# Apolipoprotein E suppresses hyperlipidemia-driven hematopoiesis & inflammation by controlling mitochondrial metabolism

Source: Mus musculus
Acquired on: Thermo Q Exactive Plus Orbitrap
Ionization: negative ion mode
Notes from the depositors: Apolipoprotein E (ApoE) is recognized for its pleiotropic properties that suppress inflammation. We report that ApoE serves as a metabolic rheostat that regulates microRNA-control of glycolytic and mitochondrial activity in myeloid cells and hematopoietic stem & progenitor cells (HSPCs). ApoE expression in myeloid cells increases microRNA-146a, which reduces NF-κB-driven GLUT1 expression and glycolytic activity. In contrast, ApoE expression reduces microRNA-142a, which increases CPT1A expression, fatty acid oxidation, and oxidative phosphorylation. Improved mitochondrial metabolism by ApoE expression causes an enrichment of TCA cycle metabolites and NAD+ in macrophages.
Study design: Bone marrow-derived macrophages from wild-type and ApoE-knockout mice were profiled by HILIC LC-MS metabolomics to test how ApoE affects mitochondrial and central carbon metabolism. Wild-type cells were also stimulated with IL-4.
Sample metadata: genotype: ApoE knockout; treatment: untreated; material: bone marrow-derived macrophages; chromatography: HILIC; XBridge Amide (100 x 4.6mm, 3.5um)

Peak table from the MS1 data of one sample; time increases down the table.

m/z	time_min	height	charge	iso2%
156.0053	2.89	1.2e5	-	-
282.9485	2.89	8.6e4	-	-
119.0308	2.89	7.8e4	-	-
353.2165	2.89	7.5e4	-	-
645.1338	2.89	6.5e4	-	-
282.1350	2.89	5.9e4	-	-
867.5250	2.92	1.0e6	1	-
132.9003	2.92	9.6e5	-	-
314.0781	2.92	9.4e5	-	-
865.5102	2.92	8.9e5	1	-
225.0622	2.92	7.1e5	-	-
137.8920	2.92	7.0e5	-	-
315.0753	2.92	6.7e5	1	-
869.5404	2.92	5.6e5	1	-
91.0222	2.92	3.4e5	-	-
153.8688	2.92	3.3e5	-	-
799.0150	2.92	3.2e5	-	-
845.5403	2.92	3.1e5	1	26
297.0478	2.92	2.6e5	-	-
155.8659	2.92	2.3e5	-	-
149.0097	2.92	2.0e5	-	-
158.9101	2.92	1.9e5	-	-
465.2895	2.92	1.8e5	-	-
77.2602	2.92	1.6e5	-	-
425.2578	2.92	1.2e5	-	-
77.2589	2.92	8.7e4	-	-
258.0406	2.92	7.7e4	-	-
614.3117	2.92	7.2e4	-	-
120.0166	2.92	6.3e4	-	-
143.0365	2.92	4.5e4	-	-
223.0285	2.95	1.0e6	-	-
240.0587	2.95	1.0e6	1	7
841.5105	2.95	8.3e5	1	-
241.0567	2.95	7.8e5	-	-
843.5252	2.95	6.7e5	1	-
166.0406	2.95	4.7e5	-	-
423.3275	2.95	3.0e5	1	-
224.0277	2.95	1.8e5	-	-
94.9807	2.95	1.0e5	-	-
678.3019	2.95	1.0e5	-	-
299.0812	2.95	7.7e4	-	-
218.9863	2.95	6.6e4	-	-
171.0665	2.95	6.0e4	-	-
89.0241	2.95	4.2e4	-	-
819.5234	2.98	7.6e5	1	-
821.5382	2.98	5.2e5	1	-
795.5237	2.98	3.5e5	1	-
353.2008	2.98	3.2e5	-	-
817.5080	2.98	3.1e5	1	-
249.1497	2.98	3.0e5	-	-
329.1911	2.98	2.7e5	-	-
443.2481	2.98	2.5e5	-	-
251.1326	2.98	2.4e5	-	-
167.8370	2.98	2.0e5	-	-
307.1589	2.98	1.6e5	-	-
793.5079	2.98	1.6e5	-	-
240.0151	2.98	1.5e5	-	-
225.0253	2.98	1.1e5	-	-
426.9686	2.98	1.0e5	-	-
197.0488	2.98	9.6e4	-	-
215.0387	2.98	8.7e4	-	-
141.0229	2.98	7.2e4	-	-
66.0178	2.98	5.6e4	-	-
194.9061	3.00	9.3e5	-	-
259.1189	3.00	8.1e5	1	-
230.9971	3.00	5.2e5	-	-
653.3042	3.00	4.7e5	1	-
349.1696	3.00	3.0e5	-	-
198.8612	3.00	2.8e5	-	-
397.2269	3.00	2.5e5	-	-
547.2615	3.00	2.4e5	-	-
264.1606	3.00	2.3e5	-	-
237.1169	3.00	2.3e5	-	-
467.3058	3.00	2.0e5	-	-
596.3351	3.00	1.8e5	-	-
197.8082	3.00	1.8e5	-	-
195.9061	3.00	1.7e5	-	-
323.2596	3.00	1.5e5	-	-
409.4060	3.00	1.3e5	-	-
628.3275	3.00	1.2e5	-	-
371.1051	3.00	1.1e5	-	-
277.0963	3.00	9.6e4	-	-
199.8052	3.00	9.0e4	-	-
94.9906	3.00	8.8e4	-	-
315.1279	3.00	7.3e4	-	-
273.1274	3.03	8.7e5	2	-
168.9896	3.03	6.7e5	-	-
219.1756	3.03	5.8e5	-	-
212.9794	3.03	4.8e5	-	-
242.1763	3.03	4.8e5	-	-
223.1012	3.03	4.1e5	-	-
236.9529	3.03	2.9e5	-	-
196.8641	3.03	2.5e5	-	-
404.1510	3.03	2.4e5	-	-
342.2655	3.03	1.9e5	-	-
399.3124	3.03	1.8e5	-	-
374.1406	3.03	1.8e5	-	-
293.1432	3.03	1.8e5	-	-
335.1538	3.03	1.7e5	-	-
367.2145	3.03	1.7e5	-	-
